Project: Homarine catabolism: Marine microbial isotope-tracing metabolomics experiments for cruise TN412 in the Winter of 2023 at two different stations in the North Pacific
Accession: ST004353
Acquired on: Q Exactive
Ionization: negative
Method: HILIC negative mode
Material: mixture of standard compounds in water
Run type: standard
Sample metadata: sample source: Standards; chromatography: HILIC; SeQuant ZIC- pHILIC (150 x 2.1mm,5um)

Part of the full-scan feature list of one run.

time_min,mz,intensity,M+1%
6.72,158.054,5.5e4,-
6.72,232.084,4.9e4,-
6.72,207.088,4.5e4,-
6.72,197.083,4.3e4,-
6.72,168.077,4.1e4,-
6.73,174.067,9.4e4,-
6.73,227.105,6.2e4,-
6.75,198.078,2.1e5,-
6.75,172.070,5.9e4,-
6.75,160.070,4.5e4,-
6.75,224.094,4.0e4,-
6.76,61.017,2.5e5,-
6.76,237.089,7.9e4,-
6.76,114.935,4.9e4,-
6.76,199.062,4.9e4,-
6.76,272.019,4.6e4,-
6.78,142.050,1.4e5,-
6.81,184.007,5.0e4,-
6.82,228.932,1.3e5,-
6.82,312.011,6.4e4,-
6.84,87.044,3.0e5,-
6.84,80.916,4.3e4,-
6.87,238.128,4.8e4,-
6.87,87.008,4.5e4,-
6.88,79.956,5.2e4,-
6.90,167.057,1.6e5,-
6.91,162.959,1.3e5,-
6.91,149.054,4.6e4,-
6.93,61.001,2.9e5,-
6.94,76.987,3.5e5,-
6.94,65.997,3.4e5,-
6.94,122.035,3.2e5,-
6.94,138.066,3.2e5,-
6.94,114.019,1.2e5,-
6.94,76.003,1.1e5,-
6.94,134.046,1.1e5,-
6.94,84.027,7.5e4,-
6.94,109.051,7.1e4,-
6.94,121.059,4.7e4,-
6.94,176.057,4.3e4,-
6.94,83.043,3.9e4,-
6.94,139.062,3.9e4,-
6.96,294.904,6.6e4,-
6.96,73.016,5.7e4,-
6.96,61.036,5.4e4,-
6.96,179.093,5.1e4,-
6.96,115.039,5.0e4,-
6.96,132.019,4.7e4,-
6.97,272.019,5.0e4,-
6.97,377.983,4.4e4,-
7.00,213.089,9.5e4,-
7.00,131.043,6.0e4,-
7.00,151.070,4.6e4,-
7.00,68.024,4.5e4,-
7.00,154.086,4.2e4,-
7.00,172.070,4.1e4,-
7.00,154.061,4.0e4,-
7.02,189.089,4.7e4,-
7.02,137.054,4.3e4,-
7.02,176.093,4.2e4,-
7.02,293.176,4.1e4,-
7.04,473.283,4.0e4,-
7.07,61.017,3.5e5,-
7.07,302.970,4.8e4,-
7.07,187.073,4.4e4,-
7.07,212.236,4.0e4,-
7.10,117.928,4.0e4,-
7.11,238.128,4.6e4,-
7.11,236.998,4.6e4,-
7.14,141.000,1.1e5,-
7.14,337.016,7.1e4,-
7.14,346.057,6.0e4,-
7.17,293.052,1.1e5,-
7.17,315.034,7.2e4,-
7.17,220.009,7.1e4,-
7.17,136.027,5.1e4,-
7.17,107.049,4.1e4,-
7.17,324.075,4.0e4,-
7.19,197.005,1.4e5,-
7.19,143.035,5.2e4,-
7.19,346.119,4.3e4,-
7.19,93.028,4.1e4,-
7.19,159.030,4.0e4,-
7.19,78.918,3.9e4,-
7.22,199.170,3.9e4,-
7.25,71.013,4.7e4,-
7.26,110.035,3.0e5,-
7.26,116.024,1.5e5,-
7.26,228.089,7.5e4,-
7.26,211.073,5.5e4,-
7.26,199.073,5.3e4,-
7.26,241.084,4.8e4,-
7.26,262.978,4.4e4,-
7.26,201.089,4.2e4,-
7.31,146.965,9.7e4,-
7.39,228.932,1.1e5,-
7.39,120.019,5.0e4,-
7.40,61.017,3.3e5,-
7.42,194.905,4.8e4,-
7.42,180.957,4.5e4,-
7.45,211.913,1.0e5,-
7.45,212.234,5.2e4,-
7.45,148.112,5.0e4,-
7.45,166.957,4.6e4,-
7.45,87.008,4.2e4,-
7.46,184.007,4.2e4,-
7.48,212.239,6.6e4,-
7.48,294.904,5.1e4,-
7.52,131.090,9.3e4,-
7.52,114.935,4.1e4,-
7.57,141.001,1.1e5,-
7.57,204.088,5.9e4,-
7.58,154.947,5.9e4,-
7.62,61.002,1.5e5,-
7.62,226.957,4.0e4,-
7.63,172.957,1.6e5,-
7.65,214.080,1.7e5,-
7.66,78.966,4.3e4,-
7.66,212.236,4.2e4,-
7.68,134.071,1.4e5,-
7.68,172.010,4.5e4,-
7.68,85.040,4.4e4,-
7.69,174.078,1.1e5,-
7.69,84.019,1.0e5,-
7.69,123.067,7.3e4,-
7.69,107.037,7.1e4,-
7.69,137.046,6.3e4,-
7.69,150.030,5.7e4,-
7.69,109.051,5.0e4,-
7.69,230.105,4.5e4,-
7.71,86.024,2.6e5,-
7.71,113.034,8.4e4,-
7.71,134.046,5.9e4,-
7.71,107.049,4.4e4,-
7.72,66.008,3.3e5,-
7.72,107.024,2.7e5,-
7.72,138.066,2.7e5,-
7.72,90.009,2.3e5,-
7.72,146.071,2.2e5,-
7.72,121.040,2.1e5,-
7.72,177.078,2.1e5,-
7.72,67.029,2.0e5,-
7.72,76.987,1.9e5,-
7.72,108.019,1.9e5,-
7.72,161.082,1.7e5,-
7.72,134.071,1.7e5,-
7.72,108.056,1.6e5,-
7.72,173.082,1.6e5,-
7.72,162.078,1.5e5,-
7.72,135.055,1.4e5,-
7.72,225.089,1.1e5,-
7.72,188.093,1.1e5,-
7.72,104.024,1.0e5,-
7.72,94.029,1.0e5,-
7.72,184.062,1.0e5,-
7.72,188.057,9.3e4,-
7.72,158.046,9.0e4,-
7.72,117.045,8.6e4,-
7.72,164.046,7.9e4,-
7.72,138.030,7.5e4,-
7.72,151.062,7.3e4,-
7.72,84.044,7.1e4,-
7.72,79.029,6.8e4,-
7.72,147.030,6.7e4,-
7.72,140.046,6.7e4,-
7.72,239.105,6.6e4,-
7.72,179.057,6.5e4,-
7.72,139.050,6.2e4,-
7.72,155.035,5.8e4,-
7.72,228.089,5.6e4,-
7.72,142.040,5.6e4,-
7.72,147.055,5.4e4,-
7.72,169.051,5.4e4,-
7.72,176.057,5.2e4,-
7.72,200.057,5.1e4,-
7.72,99.055,5.1e4,-
7.72,193.073,5.0e4,-
7.72,187.073,4.9e4,-
7.72,243.100,4.6e4,-
7.72,178.062,4.5e4,-
7.72,199.073,4.3e4,-
7.72,158.035,4.3e4,-
7.72,171.138,4.1e4,-
7.72,143.035,4.1e4,-
7.72,283.630,4.0e4,-
7.74,212.132,5.3e4,-
7.75,350.027,1.8e5,-
7.77,196.062,4.3e4,-
7.77,191.057,4.3e4,-
7.79,148.112,4.5e4,-
7.80,138.017,6.2e4,-
7.80,212.017,5.1e4,-
7.80,211.277,4.7e4,-
7.80,455.992,4.1e4,-
7.82,61.115,1.5e5,-
7.82,168.049,1.0e5,-
7.82,390.020,6.5e4,-
7.82,123.027,4.8e4,-
7.82,212.876,3.9e4,-
7.83,61.017,3.2e5,-
